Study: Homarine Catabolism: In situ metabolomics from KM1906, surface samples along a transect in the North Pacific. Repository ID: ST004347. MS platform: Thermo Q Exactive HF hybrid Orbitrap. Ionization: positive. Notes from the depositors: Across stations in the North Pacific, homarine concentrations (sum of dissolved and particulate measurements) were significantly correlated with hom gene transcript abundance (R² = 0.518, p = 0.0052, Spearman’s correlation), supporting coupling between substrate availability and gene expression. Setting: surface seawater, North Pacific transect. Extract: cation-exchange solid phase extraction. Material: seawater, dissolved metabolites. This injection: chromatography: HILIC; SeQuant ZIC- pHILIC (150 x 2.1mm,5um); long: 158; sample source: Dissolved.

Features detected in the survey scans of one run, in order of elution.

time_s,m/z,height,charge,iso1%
251,275.176,1.5e4,-,-
251,144.077,1.4e4,-,-
252,356.280,1.8e4,-,-
253,141.114,7.3e4,-,-
253,186.953,2.8e4,-,-
253,256.059,1.8e4,-,-
253,416.374,1.6e4,-,-
253,275.278,1.5e4,-,-
254,382.130,2.0e4,-,-
254,428.276,2.0e4,-,-
254,113.035,1.9e4,-,-
254,227.201,1.7e4,-,-
254,384.157,1.7e4,-,-
255,139.050,4.2e4,-,-
258,152.128,1.6e4,-,-
258,183.102,1.6e4,-,-
258,127.075,1.5e4,-,-
258,189.149,1.5e4,-,-
260,218.073,2.3e4,-,-
261,112.051,3.2e4,-,-
261,101.080,1.8e4,-,-
262,438.379,1.8e4,-,-
262,251.985,1.8e4,-,-
262,211.200,1.7e4,-,-
262,140.057,1.5e4,-,-
263,278.903,3.3e4,-,-
263,709.516,2.1e4,-,-
263,366.373,1.6e4,-,-
263,278.212,1.6e4,-,-
263,227.303,1.6e4,-,-
264,112.040,1.8e4,-,-
264,172.133,1.6e4,-,-
265,143.054,4.9e4,-,-
265,170.045,3.4e4,-,-
265,139.076,1.7e4,-,-
265,288.254,1.6e4,-,-
265,394.353,1.5e4,-,-
266,106.066,1.7e4,-,-
267,268.155,1.8e4,-,-
268,196.091,2.2e4,-,-
